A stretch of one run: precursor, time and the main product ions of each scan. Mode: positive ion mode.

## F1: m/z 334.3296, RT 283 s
[91.0543   11%; 105.0314   28%; 107.0388   9%; 141.0854   9%; 145.1022   9%; 146.0641   9%; 149.0599   100%; 150.0632   23%; 151.0974   9%; 155.0676   10%; 169.0661   11%; 203.0488   9%; 239.0766   10%; 247.1267   9%; 260.2098   11%; 262.2407   13%; 263.1300   10%; 280.2408   9%; 298.2749   9%; 315.1537   11%; 316.2806   17%; 332.3170   10%]

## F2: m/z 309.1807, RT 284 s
[103.0540   45%; 107.0497   50%; 115.0554   57%; 119.0493   57%; 128.0633   43%; 133.0648   52%; 137.0593   83%; 143.0498   48%; 147.0455   49%; 153.0515   65%; 157.0670   49%; 161.0591   83%; 162.0660   96%; 185.0963   54%; 229.0860   60%; 235.0743   91%; 236.0776   60%; 249.1243   57%; 255.1068   42%; 277.1217   100%; 291.1982   47%; 307.1768   43%]

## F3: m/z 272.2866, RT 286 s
[100.0759   35%; 105.0325   8%; 107.0911   9%; 123.0835   9%; 151.1121   8%; 170.0603   8%; 177.1644   9%; 178.0706   8%; 185.0110   10%; 189.1526   9%; 196.1366   9%; 215.0578   8%; 217.2061   10%; 219.2106   5%; 224.2360   8%; 236.2384   19%; 241.1377   8%; 250.0043   7%; 254.1869   7%; 254.2475   100%; 255.2466   28%; 256.2539   5%]

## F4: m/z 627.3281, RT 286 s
[113.0596   61%; 123.0813   81%; 131.0831   64%; 155.0713   86%; 160.9908   67%; 173.0942   100%; 207.0659   61%; 227.1150   67%; 267.0404   61%; 272.2673   61%; 294.1347   72%; 299.1547   64%; 311.1541   61%; 335.1932   61%; 337.1077   92%; 387.1772   69%; 416.0645   69%; 498.7456   67%; 510.2444   75%; 540.6805   64%; 584.7983   64%; 598.3330   75%]

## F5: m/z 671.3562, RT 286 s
[155.0698   78%; 344.1306   37%; 369.1768   25%; 525.2345   30%; 650.3065   44%; 651.3088   35%; 667.3267   36%; 668.3439   65%; 669.2718   100%; 669.3323   42%]

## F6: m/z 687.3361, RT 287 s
[91.0524   86%; 125.0944   89%; 171.0989   75%; 178.1342   86%; 185.1354   71%; 187.1100   89%; 195.1057   82%; 197.1262   82%; 266.0697   96%; 285.1378   100%; 327.9952   75%; 339.1314   71%; 344.1240   82%; 351.1425   79%; 383.1075   71%; 452.1902   86%; 465.2541   79%; 467.5082   89%; 599.5687   93%; 653.3086   75%; 653.3950   79%; 685.3477   79%]

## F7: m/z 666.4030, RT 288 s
[99.0413   3%; 111.0442   17%; 113.0632   4%; 125.0572   3%; 127.0754   7%; 137.0561   3%; 155.0703   63%; 156.0728   6%; 173.0815   14%; 217.1076   15%; 218.1083   2%; 227.1373   2%; 261.1345   2%; 321.2012   5%; 344.1304   3%; 389.1824   3%; 527.2549   4%; 606.2853   3%; 649.3057   100%; 650.3079   36%; 651.3151   11%; 652.3202   3%]

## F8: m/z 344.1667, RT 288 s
[95.0877   5%; 105.0335   33%; 109.0267   5%; 136.9899   6%; 139.0664   5%; 155.0697   9%; 157.0745   5%; 163.0755   100%; 164.0789   14%; 173.0784   5%; 184.0710   5%; 229.0426   5%; 240.2302   8%; 245.1024   5%; 251.0811   19%; 273.0644   11%; 291.0746   6%; 298.0895   6%; 307.1904   5%; 325.2009   5%; 329.2097   5%; 337.1280   5%]

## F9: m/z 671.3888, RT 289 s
[119.0801   13%; 128.0627   15%; 131.0889   11%; 145.0984   11%; 163.0728   11%; 177.1168   14%; 184.1170   12%; 209.1339   11%; 214.1259   11%; 267.1412   11%; 288.2840   15%; 296.0986   11%; 336.2162   11%; 362.1663   11%; 365.1364   26%; 436.2136   11%; 439.8712   11%; 461.2960   14%; 511.6646   12%; 650.3173   12%; 651.3083   11%; 669.2769   100%]

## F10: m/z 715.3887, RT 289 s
[102.0687   94%; 115.0534   87%; 135.9958   81%; 139.0759   71%; 183.1148   77%; 184.0685   100%; 187.1155   77%; 191.1045   74%; 193.0498   71%; 195.1050   71%; 205.1564   100%; 215.0229   71%; 223.0585   74%; 288.2885   90%; 319.1477   74%; 330.1918   74%; 386.4109   94%; 439.2376   97%; 577.2313   77%; 664.3549   77%; 679.7316   81%; 695.3461   81%]

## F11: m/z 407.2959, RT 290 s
[121.0384   74%; 128.0672   23%; 139.0533   23%; 148.0847   23%; 149.0589   23%; 152.9975   23%; 177.0506   23%; 198.0710   24%; 201.1467   23%; 209.0534   23%; 253.0882   24%; 290.0302   22%; 309.9868   22%; 351.2732   25%; 353.2565   29%; 365.1387   24%; 371.1928   26%; 388.6653   25%; 389.2431   100%; 390.2436   57%; 401.2216   25%; 405.2629   22%]

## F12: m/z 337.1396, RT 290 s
[117.0667   7%; 131.0885   9%; 161.1346   7%; 163.0762   7%; 173.0707   7%; 176.9422   7%; 183.1122   7%; 202.1122   8%; 210.0549   8%; 235.1824   9%; 239.9783   7%; 253.1388   7%; 255.0562   8%; 257.1562   8%; 275.2542   8%; 277.1409   8%; 279.0839   7%; 289.1776   7%; 293.1842   8%; 311.0554   7%; 335.1881   11%; 335.2231   100%]

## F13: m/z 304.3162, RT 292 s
[113.0606   39%; 122.0797   25%; 135.0806   17%; 139.1110   14%; 143.1046   14%; 167.1020   17%; 169.1237   27%; 179.0031   14%; 183.0314   15%; 201.1157   17%; 207.0917   16%; 217.2032   14%; 242.0524   17%; 249.1877   27%; 250.2464   16%; 256.2649   63%; 268.2616   100%; 269.2668   28%; 273.1735   15%; 285.2138   20%; 286.2748   87%; 296.8963   16%]

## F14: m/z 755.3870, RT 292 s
[91.0568   59%; 97.0638   68%; 128.0614   71%; 129.0694   59%; 131.0871   100%; 152.1183   59%; 165.0625   59%; 167.0787   88%; 169.1032   100%; 194.1120   59%; 195.1161   95%; 289.1877   76%; 293.1127   59%; 326.1831   66%; 335.1785   61%; 395.1833   90%; 396.1917   73%; 402.1380   59%; 568.3382   66%; 635.2329   61%; 751.3571   78%; 753.3625   73%]

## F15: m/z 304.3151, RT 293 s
[108.0842   28%; 111.0413   27%; 122.0795   27%; 135.1161   27%; 157.0172   31%; 166.0525   30%; 173.1281   27%; 191.0604   26%; 191.1118   50%; 203.1196   33%; 207.0087   28%; 209.0561   26%; 237.1040   29%; 256.2623   100%; 262.0636   26%; 264.2374   27%; 265.1107   24%; 283.1003   27%; 285.1849   26%; 285.2789   27%; 286.2724   32%; 287.1928   30%]

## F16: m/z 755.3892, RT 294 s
[105.0671   79%; 107.0467   51%; 121.0648   92%; 128.0604   100%; 137.0202   53%; 143.0907   51%; 155.0826   64%; 183.1112   62%; 186.1268   62%; 241.1222   55%; 293.9744   68%; 355.2190   55%; 359.1357   53%; 373.1986   55%; 428.2853   53%; 465.2713   53%; 560.7561   62%; 697.2856   55%; 737.4054   72%; 738.3914   53%; 742.9551   57%; 753.3776   85%]

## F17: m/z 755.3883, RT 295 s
[91.0537   52%; 121.1041   56%; 129.0688   80%; 131.0861   84%; 135.0814   100%; 145.0997   54%; 165.0751   58%; 166.0473   60%; 183.1308   52%; 195.1153   62%; 234.0706   52%; 253.1606   64%; 337.1032   54%; 388.2379   52%; 395.1821   64%; 396.1895   52%; 443.2422   54%; 455.2023   84%; 526.3754   52%; 531.2675   52%; 614.3115   54%; 661.6639   62%]

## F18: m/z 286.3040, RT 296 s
[113.0616   18%; 147.1112   9%; 150.0094   8%; 168.1522   8%; 181.0570   10%; 185.0867   10%; 188.0440   9%; 193.1630   9%; 195.0910   8%; 201.1889   9%; 209.1107   8%; 219.1236   8%; 231.1416   9%; 242.0801   8%; 244.1043   8%; 253.1830   10%; 259.0917   8%; 268.2629   100%; 269.1968   8%; 269.2664   20%; 284.0545   8%; 284.2972   19%]

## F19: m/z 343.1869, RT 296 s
[105.0332   60%; 106.0354   6%; 123.0791   5%; 128.0604   5%; 163.0753   100%; 163.1015   5%; 164.0801   9%; 198.1688   5%; 209.1079   7%; 227.1659   6%; 240.2310   10%; 265.2240   6%; 279.6952   6%; 285.0674   5%; 293.2113   6%; 296.1738   6%; 297.2491   5%; 304.6749   5%; 309.2032   10%; 310.2142   6%; 316.1604   6%; 323.1129   6%]

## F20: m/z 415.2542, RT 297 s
[116.0535   9%; 119.0846   100%; 120.0887   26%; 126.1015   10%; 129.0455   9%; 135.0802   15%; 136.0885   9%; 163.1171   10%; 195.1132   10%; 209.1711   10%; 219.1413   9%; 234.9719   11%; 238.1000   9%; 257.1624   9%; 258.1133   11%; 285.1351   17%; 294.2232   9%; 329.1484   10%; 333.2079   10%; 337.1937   10%; 370.8019   9%; 400.0195   10%]

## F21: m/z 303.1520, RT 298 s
[105.0312   73%; 107.0840   39%; 110.1005   36%; 111.0446   37%; 128.0604   36%; 145.1261   41%; 149.0591   78%; 163.0772   100%; 175.1509   34%; 191.0714   37%; 237.2357   39%; 239.1565   37%; 243.0924   32%; 249.1091   42%; 255.0529   32%; 256.1686   32%; 256.9042   41%; 259.2101   32%; 274.1634   32%; 287.1255   34%; 287.2164   39%; 294.8170   39%]

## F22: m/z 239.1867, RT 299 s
[105.0336   51%; 106.0373   13%; 109.0329   8%; 111.0392   7%; 121.1020   8%; 123.0438   7%; 136.0839   9%; 139.0078   7%; 141.0594   7%; 163.0744   100%; 163.1142   8%; 164.0780   20%; 167.0840   9%; 169.1178   8%; 176.1127   7%; 179.0322   8%; 180.0926   7%; 191.0604   8%; 195.0715   7%; 221.1916   8%; 223.1207   7%; 237.1622   7%]

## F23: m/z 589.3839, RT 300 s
[143.1101   9%; 213.1115   27%; 227.1272   74%; 228.1270   13%; 245.1316   10%; 337.1107   10%; 365.1258   11%; 383.2062   36%; 384.2064   9%; 397.2259   28%; 401.2168   100%; 402.2206   17%; 403.2231   16%; 415.2330   42%; 416.2374   20%; 535.2883   10%; 536.3036   9%; 553.3030   52%; 554.2966   24%; 555.3146   11%; 571.3066   68%; 572.3154   24%]

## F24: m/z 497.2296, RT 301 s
[99.0423   25%; 135.0852   25%; 150.0654   22%; 151.0046   19%; 153.0220   19%; 155.1022   21%; 163.0786   24%; 184.1115   25%; 190.1299   24%; 197.0146   23%; 201.1297   20%; 233.1196   22%; 251.1655   22%; 261.1092   100%; 267.1943   20%; 293.1704   25%; 311.0447   21%; 317.1014   21%; 340.1647   23%; 356.1601   21%; 383.1075   21%; 477.2815   38%]

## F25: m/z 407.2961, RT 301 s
[115.0575   19%; 123.0438   24%; 128.0806   22%; 143.0903   18%; 160.9882   19%; 163.0784   18%; 175.1141   18%; 201.0113   17%; 227.0969   19%; 287.0782   17%; 287.1557   23%; 308.2319   19%; 318.1396   19%; 325.2249   23%; 343.1966   19%; 365.1336   30%; 370.2470   18%; 373.3061   19%; 389.1552   18%; 389.2395   100%; 404.4975   20%; 405.2493   31%]

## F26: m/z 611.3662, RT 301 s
[125.0989   52%; 157.0914   48%; 159.1058   59%; 169.9980   52%; 175.1351   54%; 189.1333   54%; 195.1187   54%; 227.0520   57%; 231.0872   61%; 238.1153   52%; 243.0338   52%; 261.1856   59%; 267.1562   100%; 303.1336   80%; 382.2324   50%; 391.7283   50%; 472.1711   63%; 506.7338   52%; 568.3758   52%; 577.3743   61%; 608.2802   61%; 609.3270   61%]

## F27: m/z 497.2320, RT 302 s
[107.0841   45%; 109.0662   41%; 127.1173   48%; 169.0791   40%; 178.1237   41%; 180.0046   41%; 183.1030   45%; 205.1308   47%; 261.1137   100%; 287.0717   43%; 314.1769   41%; 337.1014   53%; 338.1042   40%; 362.1398   43%; 366.1500   41%; 390.1405   50%; 441.1857   41%; 461.2832   53%; 477.3351   47%; 478.3390   41%; 490.7195   41%; 495.2731   47%]

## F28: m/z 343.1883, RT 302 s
[95.0529   5%; 105.0333   42%; 125.1301   5%; 127.0075   5%; 149.0589   6%; 152.0619   5%; 163.0759   100%; 164.0787   12%; 165.0906   5%; 187.0421   5%; 188.1068   5%; 202.0557   5%; 204.1098   5%; 209.1367   6%; 219.0561   5%; 238.1155   10%; 251.1972   5%; 260.0143   5%; 275.0761   5%; 287.1997   5%; 305.1507   6%; 308.2147   5%]

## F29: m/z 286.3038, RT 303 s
[95.0838   4%; 97.0990   4%; 105.0711   4%; 106.0353   5%; 121.0976   4%; 127.0074   4%; 142.9951   4%; 169.1229   5%; 172.0494   5%; 177.1696   4%; 196.1003   5%; 205.1620   4%; 215.1743   5%; 226.0794   4%; 235.2036   4%; 238.2555   10%; 239.2540   6%; 240.2369   4%; 250.2546   13%; 257.0858   4%; 268.2634   100%; 269.2645   16%]

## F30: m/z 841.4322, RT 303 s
[104.1033   46%; 118.0777   51%; 128.0658   44%; 153.0643   51%; 207.1039   46%; 221.1309   58%; 233.0255   46%; 255.9618   47%; 279.1664   70%; 309.1820   42%; 321.1966   44%; 339.1964   100%; 361.1830   56%; 377.2037   44%; 445.9253   44%; 461.8852   46%; 463.9427   51%; 541.2357   68%; 700.3199   53%; 838.3917   56%; 839.3170   46%; 841.4435   60%]

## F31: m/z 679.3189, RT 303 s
[199.1243   3%; 205.0538   3%; 265.0070   3%; 265.1430   3%; 289.9555   4%; 291.1687   4%; 293.2044   3%; 337.1042   34%; 337.2289   5%; 338.1039   13%; 359.8240   3%; 365.1360   100%; 366.1394   17%; 367.1357   7%; 370.8555   4%; 421.2579   4%; 519.2928   4%; 524.6982   4%; 564.3256   3%; 676.3843   4%; 677.3966   4%; 679.3279   4%]

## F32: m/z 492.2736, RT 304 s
[105.0325   27%; 111.0811   10%; 117.0911   100%; 127.1113   10%; 149.0236   17%; 149.0599   78%; 150.0625   14%; 168.1058   10%; 193.0865   87%; 207.0659   13%; 212.0950   14%; 265.1039   21%; 266.1108   14%; 289.2180   10%; 341.1001   80%; 342.1027   24%; 343.1029   17%; 367.1510   13%; 459.3166   11%; 475.1991   10%; 476.2026   13%; 489.2777   16%]

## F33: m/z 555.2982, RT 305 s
[104.0587   30%; 105.0671   58%; 117.0673   40%; 131.0850   59%; 145.1022   49%; 184.0819   29%; 191.0577   29%; 211.1310   45%; 263.1397   34%; 395.2542   31%; 399.2208   31%; 405.7542   34%; 407.2213   30%; 412.1670   31%; 427.7836   30%; 447.1900   30%; 495.2287   100%; 521.2566   35%; 535.3377   35%; 537.3398   52%; 549.3320   31%; 553.2317   36%]

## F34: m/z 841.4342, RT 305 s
[93.0707   58%; 119.0823   93%; 141.0681   56%; 165.0701   81%; 166.0781   84%; 180.0766   56%; 181.0918   58%; 191.0892   65%; 221.1308   100%; 233.0499   60%; 279.1679   79%; 280.1594   56%; 421.1977   93%; 437.2230   56%; 447.9556   70%; 461.2446   74%; 530.7867   60%; 601.2568   84%; 614.3168   58%; 615.2632   65%; 661.2808   93%; 834.4246   60%]

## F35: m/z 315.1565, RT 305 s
[95.0858   6%; 105.0332   38%; 107.0882   5%; 125.0989   6%; 125.1300   5%; 135.1208   7%; 138.9938   7%; 141.0901   11%; 145.0974   6%; 147.0799   6%; 149.0596   100%; 150.0625   10%; 161.1299   5%; 163.0796   6%; 195.1410   6%; 245.2153   6%; 262.1924   6%; 262.2343   6%; 277.2194   11%; 283.1606   6%; 284.1183   6%; 295.0799   6%]

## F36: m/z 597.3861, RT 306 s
[97.0970   30%; 101.0587   36%; 143.1092   39%; 149.0684   31%; 163.0734   49%; 182.1178   30%; 188.0929   31%; 223.1249   30%; 227.1387   30%; 251.1527   35%; 287.0943   31%; 293.1326   32%; 313.0920   32%; 341.2140   36%; 377.2126   40%; 378.2274   31%; 393.2229   36%; 454.4926   32%; 456.2788   32%; 499.2246   31%; 577.3374   31%; 595.3432   100%]

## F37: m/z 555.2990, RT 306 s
[103.0692   47%; 107.0857   80%; 117.0702   100%; 120.0866   45%; 129.0727   47%; 131.0876   84%; 141.0947   49%; 143.1074   47%; 145.0978   53%; 164.0778   53%; 171.1091   49%; 173.1332   49%; 174.1392   51%; 245.1347   61%; 249.0838   51%; 283.1536   47%; 338.1056   55%; 367.2573   63%; 382.2554   49%; 399.2377   76%; 540.3353   47%; 553.2503   71%]

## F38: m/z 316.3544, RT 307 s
[91.0543   8%; 105.0336   23%; 106.0852   5%; 125.1345   6%; 131.0839   7%; 137.1314   5%; 149.0600   100%; 150.0632   19%; 151.1463   5%; 153.1031   5%; 155.1023   6%; 166.0524   6%; 177.0942   9%; 185.0975   5%; 221.2271   5%; 252.2668   5%; 264.2729   5%; 269.2695   8%; 280.2341   6%; 282.2809   12%; 300.2894   24%; 314.3208   14%]

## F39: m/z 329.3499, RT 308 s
[105.0343   42%; 121.1020   7%; 124.0493   8%; 129.0930   7%; 131.0680   7%; 143.1070   13%; 149.0603   83%; 149.1366   8%; 150.0630   7%; 161.1296   7%; 209.0648   7%; 268.2626   100%; 269.2657   28%; 270.2751   11%; 277.2115   13%; 278.2254   10%; 279.2320   9%; 293.2074   9%; 295.2200   9%; 309.1577   8%; 312.2944   7%; 327.1854   7%]

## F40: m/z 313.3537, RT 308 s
[105.0329   28%; 121.0670   5%; 141.1245   5%; 149.0593   100%; 150.0626   10%; 152.1183   4%; 185.1165   4%; 193.0857   5%; 207.7990   5%; 222.0826   4%; 233.0711   5%; 243.0556   5%; 253.0123   4%; 253.0439   4%; 268.2642   26%; 271.1694   5%; 293.2148   5%; 294.1710   5%; 294.2786   8%; 295.1825   4%; 295.2260   11%; 296.2342   5%]

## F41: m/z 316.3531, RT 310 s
[105.0346   24%; 106.0861   5%; 113.0955   6%; 119.0844   6%; 123.1166   6%; 133.0970   5%; 149.0599   100%; 150.0642   21%; 160.0738   6%; 191.1429   5%; 252.0422   5%; 255.0719   5%; 266.1995   5%; 269.2645   5%; 277.1010   5%; 279.1601   6%; 279.2343   9%; 284.1282   6%; 295.7223   5%; 300.2789   5%; 306.1411   5%; 314.3245   13%]

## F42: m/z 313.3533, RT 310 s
[105.0342   51%; 127.1127   18%; 135.1161   9%; 139.1110   9%; 145.1021   13%; 149.0601   100%; 150.0635   10%; 155.1047   12%; 169.0247   11%; 170.0602   10%; 172.1146   10%; 209.1193   20%; 221.0289   9%; 229.9883   12%; 234.0555   9%; 256.1909   9%; 263.0719   11%; 268.2636   56%; 269.2812   10%; 279.2318   11%; 280.2374   12%; 293.1193   9%]

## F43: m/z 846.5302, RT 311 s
[105.0324   4%; 119.0862   32%; 126.0569   6%; 129.0703   4%; 135.0807   22%; 173.0967   7%; 183.0797   4%; 212.0766   4%; 281.1399   7%; 384.1354   4%; 415.2109   69%; 416.2141   21%; 417.2175   8%; 431.2073   5%; 432.2394   20%; 433.2372   10%; 436.1384   4%; 437.1925   100%; 438.1991   13%; 842.3332   6%; 843.3557   7%; 844.3617   4%]

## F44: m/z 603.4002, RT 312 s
[97.1008   12%; 107.0857   14%; 125.0958   12%; 126.0993   9%; 153.0884   20%; 189.1079   8%; 227.1280   74%; 228.1299   10%; 245.1376   10%; 365.1346   40%; 366.1421   10%; 379.2102   11%; 397.2196   65%; 398.2255   10%; 415.2308   100%; 416.2390   27%; 549.3031   17%; 567.3126   48%; 568.3199   23%; 569.3132   8%; 585.3312   54%; 586.3315   19%]

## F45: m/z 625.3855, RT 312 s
[97.0265   7%; 119.0909   8%; 147.1160   10%; 155.1047   7%; 173.0941   9%; 199.1411   7%; 207.1287   7%; 253.1544   9%; 262.1086   7%; 282.9865   7%; 286.1290   7%; 310.2300   19%; 313.1801   7%; 335.2155   9%; 337.1038   100%; 337.2348   8%; 338.1104   48%; 398.2122   7%; 453.9717   8%; 502.2190   9%; 575.5459   7%; 594.2545   7%]

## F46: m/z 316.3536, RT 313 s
[97.9905   4%; 101.0568   4%; 105.0328   31%; 106.0868   6%; 107.0388   4%; 127.1553   5%; 129.0229   4%; 133.1038   4%; 149.0078   3%; 149.0596   100%; 150.0618   23%; 156.1116   4%; 197.0871   5%; 205.1535   3%; 258.1102   4%; 275.1320   4%; 277.1043   5%; 278.0252   4%; 296.0848   4%; 298.3080   7%; 313.0993   4%; 314.3212   7%]

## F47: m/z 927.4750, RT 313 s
[123.0879   45%; 145.1060   78%; 149.0564   45%; 149.0967   45%; 193.1019   100%; 205.1068   52%; 210.1413   47%; 221.1354   79%; 247.9369   45%; 305.1886   69%; 447.2138   52%; 488.1681   45%; 567.2531   71%; 642.3328   48%; 687.3124   55%; 748.3405   52%; 807.3288   55%; 922.9995   88%; 924.0053   55%; 924.4245   50%; 925.3824   69%; 925.4390   48%]

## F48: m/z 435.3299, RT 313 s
[105.0304   34%; 119.0779   32%; 121.0405   97%; 143.0451   31%; 147.0774   31%; 201.1720   32%; 204.1069   31%; 227.1329   35%; 247.0829   34%; 265.0233   37%; 265.1269   40%; 319.1617   32%; 329.1592   31%; 358.1853   37%; 369.2110   31%; 373.7442   35%; 383.2476   32%; 401.1895   31%; 401.2694   37%; 417.2713   100%; 418.2887   40%; 433.2482   51%]

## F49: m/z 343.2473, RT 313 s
[105.0337   58%; 106.0373   9%; 123.0676   7%; 123.1166   6%; 127.1284   6%; 139.0570   6%; 163.0755   100%; 164.0787   9%; 243.2415   6%; 263.1622   5%; 278.2860   13%; 279.2332   6%; 279.2842   9%; 283.2710   5%; 296.2951   8%; 308.2937   70%; 309.2135   6%; 309.2922   30%; 311.2060   6%; 326.3027   12%; 327.3078   6%; 341.1726   6%]

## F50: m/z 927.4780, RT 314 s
[115.0520   23%; 123.0834   23%; 131.0861   23%; 145.1006   38%; 155.0878   38%; 161.0966   23%; 169.0989   36%; 179.0854   55%; 223.0909   24%; 237.1284   24%; 305.1880   27%; 344.3171   28%; 421.1599   25%; 426.2386   36%; 458.2304   23%; 507.2205   27%; 567.2579   45%; 627.2843   28%; 687.2836   38%; 747.3358   29%; 923.0044   100%; 925.4908   25%]

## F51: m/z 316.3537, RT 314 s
[82.0009   4%; 87.9732   6%; 97.0696   5%; 105.0338   32%; 105.0691   5%; 106.0877   4%; 141.0735   5%; 141.0900   5%; 149.0591   100%; 150.0641   12%; 151.0778   5%; 161.1359   5%; 163.0757   11%; 219.2148   8%; 221.1087   5%; 245.1428   5%; 247.1141   5%; 261.2145   5%; 279.2305   14%; 281.2103   7%; 285.1521   5%; 301.1861   5%]

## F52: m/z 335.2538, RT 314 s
[104.0607   17%; 105.0377   29%; 106.0360   18%; 126.0993   14%; 149.0590   100%; 150.0631   75%; 154.0813   16%; 177.1246   16%; 195.0937   17%; 245.0837   16%; 255.0941   17%; 255.1703   19%; 262.2180   17%; 272.2080   17%; 277.1010   17%; 280.2373   23%; 281.1900   15%; 297.0742   17%; 301.1833   17%; 315.1924   16%; 319.1900   16%; 333.2082   27%]

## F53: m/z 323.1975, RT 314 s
[115.0533   6%; 122.0379   6%; 147.1184   6%; 151.0785   6%; 153.0490   6%; 161.0622   10%; 164.1161   6%; 165.1224   6%; 167.0685   9%; 176.0806   8%; 177.0921   6%; 185.1001   6%; 229.1268   6%; 232.0886   6%; 245.1771   7%; 255.0973   7%; 277.2102   6%; 297.0468   7%; 303.1255   6%; 307.1890   6%; 321.1098   100%; 321.2040   28%]

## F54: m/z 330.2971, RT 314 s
[93.0687   6%; 105.0341   31%; 121.1063   7%; 135.1158   6%; 149.0595   100%; 150.0636   8%; 151.1487   6%; 153.0908   11%; 163.0760   6%; 165.1223   6%; 169.0893   6%; 171.1024   10%; 195.1372   8%; 215.1772   8%; 216.1115   7%; 223.1830   7%; 231.1385   6%; 271.1757   7%; 277.2145   10%; 291.0737   7%; 295.2274   14%; 296.2278   10%]

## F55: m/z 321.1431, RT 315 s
[144.0527   50%; 163.0938   54%; 171.0858   57%; 176.0809   100%; 195.0993   46%; 197.0090   57%; 204.1154   50%; 214.2013   50%; 225.0939   61%; 231.1778   48%; 234.1923   48%; 240.1352   72%; 247.1767   48%; 247.8867   50%; 249.1763   61%; 260.1712   76%; 267.0500   48%; 267.1897   52%; 293.2180   50%; 301.1005   52%; 315.1360   48%; 319.0732   48%]

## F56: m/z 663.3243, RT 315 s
[102.0545   8%; 155.0676   9%; 163.0100   8%; 225.0253   11%; 257.2357   8%; 309.2003   8%; 321.1102   100%; 322.1103   48%; 329.1952   8%; 347.1896   8%; 348.8847   8%; 365.1356   51%; 366.1397   29%; 367.1418   11%; 413.0755   8%; 433.2575   8%; 437.2104   9%; 445.2076   10%; 489.1524   9%; 492.2353   8%; 513.1989   10%; 661.3538   10%]

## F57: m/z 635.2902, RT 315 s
[95.0509   8%; 149.0588   8%; 173.1019   9%; 232.1302   8%; 260.1777   8%; 288.1099   8%; 321.1111   100%; 321.2082   16%; 322.1094   39%; 327.1819   8%; 337.1034   51%; 337.1827   8%; 338.1084   10%; 338.9850   8%; 356.9296   8%; 361.2207   8%; 365.1349   12%; 401.1934   8%; 559.2667   10%; 601.4505   8%; 633.3599   9%; 633.4014   8%]

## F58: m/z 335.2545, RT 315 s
[107.0449   26%; 137.1039   22%; 138.1488   23%; 149.0594   47%; 150.0632   100%; 150.9850   19%; 155.0304   23%; 163.1090   19%; 193.1187   25%; 211.0732   21%; 221.1117   24%; 235.9878   20%; 245.0557   21%; 245.2269   22%; 255.0814   21%; 256.1113   23%; 280.2340   37%; 283.2073   20%; 290.2128   22%; 296.8926   25%; 303.1637   21%; 318.2034   20%]

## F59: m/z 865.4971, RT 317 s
[111.0440   41%; 113.0624   12%; 127.0768   18%; 133.1061   7%; 151.0118   8%; 155.0710   100%; 156.0728   15%; 157.1093   9%; 173.0803   31%; 174.0606   7%; 174.0842   8%; 209.0531   7%; 217.1051   30%; 223.1562   8%; 347.1414   8%; 405.1814   9%; 433.2015   10%; 452.1815   9%; 472.1882   7%; 472.2703   8%; 610.7538   10%; 821.3724   16%]

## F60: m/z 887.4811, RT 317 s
[155.0693   34%; 173.0797   39%; 455.1870   30%; 671.2888   59%; 741.3229   34%; 844.3831   32%; 866.4101   65%; 867.4095   35%; 883.4333   100%; 884.4340   52%; 885.4329   53%]

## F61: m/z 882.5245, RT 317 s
[91.0504   7%; 111.0439   27%; 112.0533   8%; 127.0794   12%; 155.0708   100%; 156.0726   11%; 173.0811   36%; 175.0745   11%; 199.0897   9%; 217.1105   18%; 389.1852   9%; 390.1856   7%; 453.1897   7%; 550.0446   7%; 636.5105   9%; 658.8691   8%; 843.3712   9%; 862.6211   7%; 865.4094   95%; 866.4066   29%; 872.6470   7%; 879.5262   8%]

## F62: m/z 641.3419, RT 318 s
[105.0680   60%; 107.0490   57%; 111.0810   100%; 117.0682   64%; 130.0705   86%; 139.0405   55%; 158.1076   83%; 179.1411   57%; 183.0312   57%; 221.1340   55%; 269.0680   57%; 330.1769   81%; 359.0698   57%; 362.6616   62%; 398.1921   55%; 417.2599   55%; 469.2332   57%; 523.7738   55%; 551.3184   60%; 626.3718   60%; 639.2909   64%; 639.3066   57%]

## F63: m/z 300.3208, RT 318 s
[113.0594   5%; 121.1016   6%; 135.0790   4%; 137.1341   4%; 150.0945   5%; 152.0397   5%; 157.1068   5%; 175.9490   5%; 179.1438   5%; 198.1154   5%; 199.0652   5%; 222.1623   9%; 227.0758   6%; 236.1221   6%; 252.2669   24%; 253.2741   5%; 257.2502   5%; 261.1133   5%; 265.2173   5%; 280.2272   5%; 282.2793   100%; 283.2764   21%]

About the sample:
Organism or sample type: Homo sapiens
Mass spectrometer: maXis
Run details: material: skin swab
Dataset: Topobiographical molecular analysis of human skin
